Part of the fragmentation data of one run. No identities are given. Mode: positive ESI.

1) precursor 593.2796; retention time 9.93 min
593.2734 : 1.000
591.3767 : 0.138
591.2593 : 0.104
590.4754 : 0.030
590.3740 : 0.073
566.3119 : 0.034
564.2428 : 0.038
561.2370 : 0.042
534.2590 : 0.187
533.2549 : 0.201
531.2327 : 0.042
505.2187 : 0.052
487.2516 : 0.110
478.2695 : 0.050
474.2352 : 0.041
473.2284 : 0.027
462.2393 : 0.052
461.2345 : 0.081
460.2194 : 0.095
455.1957 : 0.034
450.2574 : 0.034
447.2151 : 0.043
445.2348 : 0.039
445.1920 : 0.038
431.1890 : 0.036
379.2007 : 0.030
350.3773 : 0.032
339.2912 : 0.043
291.2342 : 0.035
281.1396 : 0.041
249.1152 : 0.042
243.1443 : 0.037
189.1302 : 0.053
160.0947 : 0.034
130.0079 : 0.031
122.0651 : 0.043

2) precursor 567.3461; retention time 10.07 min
567.3421 : 1.000
565.3749 : 0.034
564.4052 : 0.030
476.3803 : 0.031
457.2161 : 0.085
456.2197 : 0.282
455.2158 : 0.966
437.1972 : 0.034
406.4710 : 0.032
377.2560 : 0.043
376.2547 : 0.192
375.3508 : 0.032
375.2499 : 0.914
374.4147 : 0.030
357.2424 : 0.058
337.2094 : 0.029
329.0689 : 0.045
287.2125 : 0.034
249.1127 : 0.068
192.0017 : 0.034
147.0443 : 0.030
146.9809 : 0.083
126.0942 : 0.034
125.0779 : 0.029
120.9641 : 0.036
74.9100 : 0.030

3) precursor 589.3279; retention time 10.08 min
589.3225 : 1.000
587.2236 : 0.072
586.4269 : 0.025
565.2750 : 0.027
533.2535 : 0.165
505.2270 : 0.032
504.2365 : 0.032
503.2096 : 0.042
485.2350 : 0.029
478.2651 : 0.039
478.2062 : 0.030
477.2583 : 0.112
477.1995 : 0.111
461.2325 : 0.033
460.2197 : 0.037
459.2240 : 0.026
456.2205 : 0.031
432.1778 : 0.024
377.2582 : 0.030
376.2525 : 0.027
375.2484 : 0.146
366.2610 : 0.026
358.2043 : 0.023
351.1161 : 0.062
331.2189 : 0.023
330.8377 : 0.023
295.1904 : 0.046
253.0532 : 0.042
234.1427 : 0.029
170.9785 : 0.069
169.9678 : 0.028
169.0231 : 0.028
165.0915 : 0.022
125.0000 : 0.045
124.9350 : 0.027
121.0643 : 0.026

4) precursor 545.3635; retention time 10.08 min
543.3843 : 0.141
543.3162 : 0.115
519.2273 : 0.040
467.3311 : 0.076
434.2415 : 0.222
433.2339 : 0.512
433.1800 : 0.070
428.7262 : 0.042
419.2233 : 0.043
419.2074 : 0.064
377.1896 : 0.067
355.2069 : 0.055
335.2570 : 0.076
308.0991 : 0.166
307.0942 : 1.000
265.0671 : 0.039
248.2077 : 0.040
247.2061 : 0.099
243.0934 : 0.083
239.0404 : 0.038
215.1779 : 0.036
209.1174 : 0.042
206.0363 : 0.061
205.1352 : 0.051
197.0827 : 0.049
165.0888 : 0.098
162.0555 : 0.060
161.0614 : 0.064
156.9651 : 0.049
151.0723 : 0.072
147.0793 : 0.041
133.0929 : 0.040
124.9998 : 0.151
124.9376 : 0.058
122.0684 : 0.081
121.0628 : 0.254

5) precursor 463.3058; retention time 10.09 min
463.3023 : 1.000
461.2653 : 0.058
461.1774 : 0.050
441.3231 : 0.059
421.3481 : 0.074
254.1382 : 0.071

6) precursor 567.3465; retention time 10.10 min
567.3414 : 1.000
565.5190 : 0.015
564.4214 : 0.024
564.2474 : 0.016
458.2259 : 0.028
457.2165 : 0.045
456.2173 : 0.164
455.2159 : 0.438
438.2191 : 0.019
437.2023 : 0.033
376.2506 : 0.152
375.2505 : 0.498
331.2203 : 0.020
328.0670 : 0.017
282.1524 : 0.032
247.2028 : 0.033
239.2383 : 0.019
227.2017 : 0.032
221.0175 : 0.018
220.1703 : 0.023
206.9995 : 0.041
157.0579 : 0.019
149.1362 : 0.023
146.9786 : 0.032

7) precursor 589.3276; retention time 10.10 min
589.3231 : 1.000
587.4400 : 0.069
587.3937 : 0.042
587.3335 : 0.050
587.2317 : 0.063
587.1793 : 0.037
570.4431 : 0.030
569.4304 : 0.038
545.2903 : 0.029
534.2603 : 0.033
533.2546 : 0.099
527.2010 : 0.034
511.2447 : 0.037
486.2293 : 0.030
485.2376 : 0.066
484.1647 : 0.033
478.1960 : 0.035
477.2585 : 0.122
477.1969 : 0.116
455.2146 : 0.042
376.2593 : 0.041
375.2520 : 0.127
354.0049 : 0.031
351.1195 : 0.126
331.2090 : 0.044
313.2059 : 0.076
295.1878 : 0.046
291.2302 : 0.059
283.0417 : 0.029
281.1425 : 0.063
226.0341 : 0.032
225.0267 : 0.039
170.9789 : 0.039
169.9668 : 0.041
165.0919 : 0.040
121.0637 : 0.085

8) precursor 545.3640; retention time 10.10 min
543.4871 : 0.070
543.4425 : 0.084
543.3777 : 0.158
489.3195 : 0.091
437.2102 : 0.110
435.2460 : 0.106
434.2365 : 0.213
434.1709 : 0.107
433.2334 : 0.657
433.1677 : 0.098
356.7493 : 0.084
335.2563 : 0.090
308.0948 : 0.345
307.1671 : 0.079
307.0937 : 1.000
307.0243 : 0.076
291.2918 : 0.076
268.0801 : 0.088
267.2026 : 0.068
266.1764 : 0.080
255.0806 : 0.076
247.2041 : 0.163
225.0744 : 0.116
209.1160 : 0.261
201.0483 : 0.078
179.0810 : 0.079
169.0224 : 0.177
165.1276 : 0.079
165.0918 : 0.203
149.0978 : 0.070
147.0786 : 0.072
133.0665 : 0.118
124.9949 : 0.067
124.9351 : 0.166
122.0699 : 0.116
121.0636 : 0.444

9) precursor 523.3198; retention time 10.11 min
521.3286 : 0.185
521.2513 : 0.177
520.4208 : 0.153
520.3229 : 0.165
505.2536 : 0.209
496.2866 : 0.165
495.2776 : 0.333
485.2812 : 0.233
477.2711 : 0.185
463.2589 : 0.273
451.2438 : 0.398
450.2383 : 0.699
449.2326 : 0.277
436.2470 : 0.209
436.2099 : 0.269
435.2580 : 0.361
435.2181 : 0.582
413.1998 : 0.213
412.1918 : 0.277
411.1881 : 1.000
332.2310 : 0.157
331.2230 : 0.558
323.2170 : 0.233
283.2639 : 0.229
257.2456 : 0.233
227.1598 : 0.245
225.0708 : 0.510
179.0700 : 0.366
163.1161 : 0.157
161.0624 : 0.394

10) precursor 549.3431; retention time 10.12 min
549.3384 : 1.000
547.3719 : 0.067
547.3088 : 0.089
547.2208 : 0.041
546.3660 : 0.070
546.3010 : 0.054
533.2869 : 0.053
516.3614 : 0.053
489.3218 : 0.046
477.2080 : 0.041
446.7447 : 0.045
437.2180 : 0.129
435.2441 : 0.049
434.2387 : 0.143
434.1841 : 0.041
433.2367 : 0.049
422.8627 : 0.047
413.3480 : 0.044
377.1959 : 0.143
343.2278 : 0.040
335.1322 : 0.038
331.2177 : 0.057
325.0901 : 0.067
313.2028 : 0.076
309.0984 : 0.036
308.0976 : 0.082
307.0906 : 0.088
250.1656 : 0.052
225.0773 : 0.107
199.0961 : 0.050
179.0656 : 0.043
124.9961 : 0.032
121.0649 : 0.038
107.0448 : 0.050
92.0826 : 0.046
91.0511 : 0.045

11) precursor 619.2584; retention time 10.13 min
619.2519 : 1.000
617.4243 : 0.242
617.2371 : 0.633
605.2704 : 0.748
594.2447 : 0.254
576.2414 : 0.194
559.2328 : 0.676
551.2662 : 0.703
550.2531 : 0.792
549.2480 : 0.765
547.2247 : 0.216
546.2318 : 0.194
545.2206 : 0.266
544.2176 : 0.307
543.2025 : 0.201
535.2318 : 0.204
533.2534 : 0.276
532.2455 : 0.290
531.2393 : 0.974
521.2587 : 0.353
516.2462 : 0.264
515.2446 : 0.372
504.2242 : 0.228
503.2408 : 0.221
502.2258 : 0.261
501.2229 : 0.381
500.2173 : 0.456
499.2108 : 0.312
494.2659 : 0.264
494.2267 : 0.249
489.2268 : 0.427
485.2357 : 0.295
477.2267 : 0.319
476.2234 : 0.343
460.2200 : 0.201
333.2510 : 0.288

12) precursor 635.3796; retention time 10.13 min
635.3749 : 0.664
633.3492 : 1.000
632.4576 : 0.126
632.4131 : 0.139
597.0420 : 0.078
575.3530 : 0.133
561.2479 : 0.062
552.4326 : 0.188
551.4310 : 0.141
548.2245 : 0.058
532.1858 : 0.082
528.2336 : 0.071
523.2544 : 0.058
522.2070 : 0.066
521.2878 : 0.215
500.2042 : 0.066
463.2353 : 0.192
460.2620 : 0.062
443.3303 : 0.092
419.2752 : 0.106
403.1956 : 0.059
381.2617 : 0.058
360.2527 : 0.070
331.2183 : 0.148
310.2878 : 0.081
301.2145 : 0.071
295.1925 : 0.148
268.0736 : 0.063
255.0735 : 0.067
250.2537 : 0.088
205.0830 : 0.067
179.1270 : 0.095
169.0249 : 0.080
159.0797 : 0.088
124.0108 : 0.081
121.0616 : 0.064

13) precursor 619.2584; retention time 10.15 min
619.2537 : 1.000
617.4203 : 0.408
617.2408 : 0.755
605.2797 : 0.241
577.2391 : 0.245
560.2432 : 0.225
559.2314 : 0.384
551.2653 : 0.205
550.2559 : 0.418
549.2515 : 0.171
546.2159 : 0.267
545.2144 : 0.285
544.2138 : 0.141
543.1990 : 0.448
535.2245 : 0.151
533.2498 : 0.137
532.2355 : 0.139
531.2432 : 0.546
528.1953 : 0.157
523.2990 : 0.169
521.2526 : 0.221
515.2459 : 0.343
505.2530 : 0.133
502.2253 : 0.197
501.2249 : 0.705
500.2209 : 0.594
499.2130 : 0.325
498.2044 : 0.357
497.2005 : 0.325
493.2285 : 0.151
477.2679 : 0.175
477.2267 : 0.151
476.2249 : 0.130
475.2072 : 0.130
472.2267 : 0.167
471.2205 : 0.145

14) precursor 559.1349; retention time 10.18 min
557.4405 : 0.096
557.3438 : 0.052
557.3002 : 0.050
556.3932 : 0.069
473.3322 : 0.034
381.3118 : 0.059
336.1295 : 0.053
307.0855 : 0.041
303.2155 : 0.100
302.2142 : 0.181
301.2107 : 1.000
152.9787 : 0.052
151.0441 : 0.052
149.0246 : 0.050
133.0941 : 0.057

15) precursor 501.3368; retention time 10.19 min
499.3481 : 0.191
498.4526 : 0.057
466.2859 : 0.077
461.3528 : 0.065
455.1870 : 0.077
390.2036 : 0.051
389.2076 : 0.131
379.3298 : 0.084
373.2539 : 0.054
264.0696 : 0.191
263.0678 : 1.000
166.1013 : 0.077
165.0893 : 0.116
121.0653 : 0.112
103.0537 : 0.087

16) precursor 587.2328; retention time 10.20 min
587.2292 : 1.000
585.3829 : 0.340
585.2484 : 0.158
584.4308 : 0.120
545.2536 : 0.160
543.2326 : 0.185
530.2178 : 0.145
529.2231 : 0.401
526.1950 : 0.122
514.2261 : 0.301
513.2845 : 0.130
513.2292 : 0.378
512.2146 : 0.214
511.2111 : 0.250
503.2262 : 0.168
501.2284 : 0.284
486.2375 : 0.361
485.2373 : 0.326
484.2228 : 0.315
483.2216 : 0.357
478.2038 : 0.158
477.2641 : 0.248
477.1976 : 0.357
458.2473 : 0.158
457.2324 : 0.376
456.2124 : 0.221
442.2140 : 0.193
398.7694 : 0.124
375.2467 : 0.428
351.1148 : 0.134
333.2478 : 0.128
197.0001 : 0.118
188.1167 : 0.122
170.9807 : 0.191
169.9724 : 0.132
163.1116 : 0.128

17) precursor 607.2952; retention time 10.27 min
607.2897 : 1.000
605.5624 : 0.056
605.4298 : 0.054
605.3908 : 0.057
604.4634 : 0.054
604.4066 : 0.099
590.5971 : 0.048
561.2527 : 0.040
551.2602 : 0.085
550.2557 : 0.174
536.2792 : 0.098
535.2672 : 0.365
534.2563 : 0.148
533.2543 : 0.207
519.2499 : 0.059
515.2576 : 0.052
506.2294 : 0.062
499.2404 : 0.098
491.2449 : 0.067
477.2241 : 0.051
473.2947 : 0.054
464.2208 : 0.054
463.2055 : 0.039
462.2405 : 0.039
461.2275 : 0.050
460.2257 : 0.059
447.2130 : 0.062
437.2545 : 0.059
431.1718 : 0.050
419.2753 : 0.117
407.2187 : 0.054
327.2280 : 0.062
298.1782 : 0.064
213.1690 : 0.051
161.0800 : 0.068
159.0778 : 0.041

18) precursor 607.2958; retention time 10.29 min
607.2910 : 1.000
605.4249 : 0.022
579.2673 : 0.038
578.2515 : 0.032
561.2438 : 0.029
552.2570 : 0.024
551.2614 : 0.061
550.2572 : 0.162
537.2735 : 0.027
536.2726 : 0.067
535.2697 : 0.206
534.2581 : 0.100
533.2557 : 0.368
522.2256 : 0.019
519.2374 : 0.041
517.2566 : 0.021
515.2452 : 0.026
507.2713 : 0.043
506.2297 : 0.028
505.2294 : 0.027
499.2419 : 0.030
489.2633 : 0.027
488.2532 : 0.026
478.2397 : 0.042
477.2274 : 0.044
473.2367 : 0.027
463.2128 : 0.028
461.2336 : 0.052
460.2226 : 0.066
450.2339 : 0.022
448.2179 : 0.023
447.2157 : 0.053
435.2247 : 0.021
434.2530 : 0.018
420.2831 : 0.019
419.2756 : 0.026

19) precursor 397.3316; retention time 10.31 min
397.3283 : 1.000
395.3191 : 0.044
395.2526 : 0.032
395.1694 : 0.034
189.1599 : 0.067

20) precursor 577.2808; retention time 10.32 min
577.2744 : 1.000
575.3450 : 0.088
549.2476 : 0.066
521.3886 : 0.063
521.1938 : 0.084
449.2380 : 0.064
447.1505 : 0.088
428.6785 : 0.085
355.1903 : 0.071
290.2587 : 0.053
223.1394 : 0.052
131.0713 : 0.078

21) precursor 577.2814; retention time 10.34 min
577.2773 : 1.000
575.3819 : 0.053
575.3237 : 0.056
562.4800 : 0.064
549.2549 : 0.079
522.2143 : 0.055
515.2921 : 0.061
476.2102 : 0.060
449.2345 : 0.081
447.1501 : 0.072
373.1943 : 0.077
320.2314 : 0.065
292.1082 : 0.064

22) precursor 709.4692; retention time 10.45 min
709.4630 : 1.000
707.4995 : 0.024
707.4255 : 0.030
706.5748 : 0.022
705.4667 : 0.027
694.3348 : 0.029
668.5084 : 0.029
668.4477 : 0.020
667.4148 : 0.020
635.3118 : 0.028
474.3796 : 0.023
353.3026 : 0.019
332.1899 : 0.021
283.1185 : 0.018
236.1463 : 0.038
135.0792 : 0.026

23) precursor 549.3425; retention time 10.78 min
549.3379 : 1.000
538.0051 : 0.059
534.5394 : 0.055
533.2836 : 0.059
528.0057 : 0.043
489.3211 : 0.048
438.2140 : 0.041
377.1914 : 0.039
296.3030 : 0.065
283.2609 : 0.040
259.9576 : 0.053
247.9311 : 0.051
227.0807 : 0.049
226.0768 : 0.035
225.0741 : 0.173
208.0655 : 0.073
207.0624 : 0.095
205.0842 : 0.088
189.0500 : 0.067
185.0810 : 0.066
179.0691 : 0.212
167.0657 : 0.056
161.0600 : 0.038
151.1042 : 0.034
151.0736 : 0.087

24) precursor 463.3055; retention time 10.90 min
463.3021 : 1.000
461.3322 : 0.057
445.3716 : 0.051
427.3560 : 0.051
351.1836 : 0.051
241.1914 : 0.072

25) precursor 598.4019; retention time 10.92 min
598.3959 : 1.000
596.4048 : 0.090
595.9228 : 0.089
595.5588 : 0.047
595.4270 : 0.049
551.4051 : 0.075
475.1913 : 0.047
441.3690 : 0.065
419.1713 : 0.073
221.1427 : 0.069
193.1585 : 0.050
180.1053 : 0.068
138.0915 : 0.072
133.0841 : 0.100

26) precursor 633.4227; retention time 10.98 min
633.4214 : 0.050
631.5265 : 0.033
631.4426 : 0.052
620.2927 : 0.074
620.2216 : 0.034
619.2900 : 0.517
614.4736 : 0.032
591.3379 : 0.042
591.2863 : 0.034
588.2690 : 0.081
587.2628 : 0.309
578.2772 : 0.044
577.2793 : 0.042
575.2427 : 0.036
569.3889 : 0.036
560.2712 : 0.137
559.2702 : 1.000
550.2866 : 0.036
549.2861 : 0.062
531.2697 : 0.069
531.2379 : 0.041
522.2899 : 0.041
514.2300 : 0.033
513.2325 : 0.046
503.2457 : 0.094
499.2130 : 0.065
485.2321 : 0.079
477.2271 : 0.039
476.2219 : 0.045
474.2355 : 0.055
473.2350 : 0.135
459.2177 : 0.043
423.2422 : 0.038
422.2500 : 0.038
421.2305 : 0.058
407.2253 : 0.034

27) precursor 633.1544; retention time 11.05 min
633.1495 : 1.000
631.5858 : 0.121
631.4981 : 0.210
631.4133 : 0.189
630.4827 : 0.170
630.3835 : 0.116
620.2955 : 0.191
619.2927 : 0.598
587.2607 : 0.520
578.3350 : 0.113
560.3326 : 0.186
560.2648 : 0.248
559.2720 : 0.881
531.2330 : 0.208
520.2917 : 0.156
503.2451 : 0.127
488.3004 : 0.154
485.2295 : 0.154
477.3276 : 0.245
474.2433 : 0.178
473.2397 : 0.243
472.2073 : 0.116
459.2171 : 0.183
445.1094 : 0.121
373.0961 : 0.175
372.1114 : 0.124
361.2522 : 0.116
317.2276 : 0.170
294.1808 : 0.213
284.2645 : 0.111
273.2312 : 0.154
266.1390 : 0.154
233.1549 : 0.167
223.0611 : 0.213
220.1409 : 0.162
121.0669 : 0.132

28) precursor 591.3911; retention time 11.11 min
591.3848 : 1.000
589.4457 : 0.063
589.3790 : 0.132
589.3073 : 0.081
588.4214 : 0.052
480.2653 : 0.052
479.2611 : 0.097
368.1387 : 0.061
334.2447 : 0.068
311.2905 : 0.102
289.1405 : 0.085
273.0800 : 0.079
203.1342 : 0.065
189.0908 : 0.060

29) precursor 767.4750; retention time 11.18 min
767.4696 : 1.000
765.6379 : 0.064
765.4893 : 0.122
764.4548 : 0.058
763.6076 : 0.060
763.4619 : 0.137
599.4306 : 0.117
520.2855 : 0.092
519.2855 : 0.131
502.4112 : 0.087
498.3939 : 0.085
489.2436 : 0.144
467.2479 : 0.076
402.2881 : 0.099
394.1365 : 0.095
326.2814 : 0.083
244.0123 : 0.093
243.0757 : 0.074
242.0275 : 0.083
195.0012 : 0.064
184.0690 : 0.085

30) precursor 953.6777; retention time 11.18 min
953.6740 : 1.000
951.7267 : 0.071
949.7118 : 0.125
477.3204 : 0.066
305.1204 : 0.047
282.2718 : 0.047

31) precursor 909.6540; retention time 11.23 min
909.6483 : 1.000
906.6857 : 0.058
609.2579 : 0.080
599.4280 : 0.069
477.3178 : 0.067
459.2912 : 0.076
369.1914 : 0.052
292.1956 : 0.076
206.1108 : 0.077
130.1599 : 0.075

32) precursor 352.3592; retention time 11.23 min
352.3566 : 1.000
350.1818 : 0.110
333.2694 : 0.222
332.3096 : 0.107
331.3040 : 0.307
310.3055 : 0.139
287.2410 : 0.144
269.2289 : 0.144
226.2257 : 0.144
195.1307 : 0.127
163.1070 : 0.107
135.1163 : 0.181
117.1495 : 0.154
109.0993 : 0.117

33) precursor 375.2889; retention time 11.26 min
375.2863 : 1.000
346.2759 : 0.078
238.2601 : 0.057
195.1230 : 0.056

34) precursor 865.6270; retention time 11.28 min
865.6223 : 1.000
863.5830 : 0.048
862.6672 : 0.043
862.6031 : 0.045
861.4931 : 0.033
820.8503 : 0.061
735.8834 : 0.050
701.4020 : 0.051
529.3083 : 0.037
478.3231 : 0.078
477.3205 : 0.225
399.3035 : 0.037
311.1783 : 0.052
235.1033 : 0.034
184.0723 : 0.043
154.0630 : 0.052
139.1100 : 0.052

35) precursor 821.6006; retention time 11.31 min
821.5989 : 1.000
819.5278 : 0.137
818.6334 : 0.055
818.4423 : 0.073
817.6420 : 0.060
808.5095 : 0.063
575.5040 : 0.079
561.3970 : 0.071
406.1847 : 0.040
315.1694 : 0.042
257.9550 : 0.059
216.0876 : 0.060
184.0803 : 0.099
159.0734 : 0.063
145.1042 : 0.042

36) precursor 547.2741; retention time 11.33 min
547.2682 : 1.000
545.4220 : 0.039
534.1000 : 0.034
533.2491 : 0.045
532.2448 : 0.060
520.2745 : 0.055
519.2711 : 0.072
517.2545 : 0.065
516.2483 : 0.173
515.2456 : 0.045
506.2451 : 0.032
505.2504 : 0.051
504.2498 : 0.076
503.2440 : 0.043
491.2898 : 0.029
491.2351 : 0.104
490.2258 : 0.048
489.2566 : 0.047
488.2162 : 0.083
487.2473 : 0.127
487.2138 : 0.061
477.2289 : 0.066
476.2169 : 0.053
475.2104 : 0.049
473.1966 : 0.060
462.2022 : 0.031
461.2678 : 0.041
461.1981 : 0.034
459.2109 : 0.034
447.1831 : 0.047
437.1953 : 0.033
433.2450 : 0.034
420.2340 : 0.038
309.1878 : 0.029
267.1735 : 0.036
240.1780 : 0.029

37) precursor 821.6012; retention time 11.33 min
821.5911 : 1.000
819.5444 : 0.196
819.4654 : 0.050
818.6508 : 0.063
818.6021 : 0.075
818.5130 : 0.055
818.4750 : 0.040
779.0988 : 0.057
762.5352 : 0.046
757.4988 : 0.038
706.2136 : 0.064
655.6062 : 0.056
559.2534 : 0.049
433.3570 : 0.048
431.3365 : 0.040
430.2948 : 0.066
429.2375 : 0.071
413.2628 : 0.038
268.1656 : 0.045
259.1628 : 0.064
217.0505 : 0.058
175.1382 : 0.081

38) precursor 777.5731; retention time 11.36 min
777.5690 : 1.000
775.4998 : 0.134
775.4557 : 0.048
774.5353 : 0.039
414.2730 : 0.038
413.2655 : 0.435
393.2984 : 0.237
391.2830 : 0.267
385.2374 : 0.046
301.1412 : 0.136
189.0101 : 0.055
184.0688 : 0.118
123.0446 : 0.057

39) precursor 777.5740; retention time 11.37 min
777.5665 : 1.000
775.5040 : 0.025
774.6198 : 0.035
774.5004 : 0.043
773.6091 : 0.091
603.5259 : 0.024
414.2674 : 0.097
413.3191 : 0.059
413.2656 : 0.649
393.3000 : 0.121
392.2899 : 0.058
391.2808 : 0.396
388.2522 : 0.034
387.2357 : 0.028
329.1618 : 0.034
302.1520 : 0.025
301.1360 : 0.059
279.1566 : 0.027
273.1959 : 0.028
229.1904 : 0.028
186.1255 : 0.033
184.0716 : 0.047
149.0194 : 0.053
146.1159 : 0.034
120.9949 : 0.044

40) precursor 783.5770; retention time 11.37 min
781.6413 : 0.046
779.5713 : 0.051
621.2855 : 0.031
415.2712 : 0.061
414.2692 : 0.303
413.2652 : 1.000
395.3060 : 0.040
394.3010 : 0.130
393.2989 : 0.485
392.2837 : 0.187
391.2813 : 0.482
302.1407 : 0.045
301.1408 : 0.139
189.0149 : 0.038
185.0730 : 0.033
184.0667 : 0.050

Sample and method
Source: Cyanobacteria
Acquired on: maXis
Study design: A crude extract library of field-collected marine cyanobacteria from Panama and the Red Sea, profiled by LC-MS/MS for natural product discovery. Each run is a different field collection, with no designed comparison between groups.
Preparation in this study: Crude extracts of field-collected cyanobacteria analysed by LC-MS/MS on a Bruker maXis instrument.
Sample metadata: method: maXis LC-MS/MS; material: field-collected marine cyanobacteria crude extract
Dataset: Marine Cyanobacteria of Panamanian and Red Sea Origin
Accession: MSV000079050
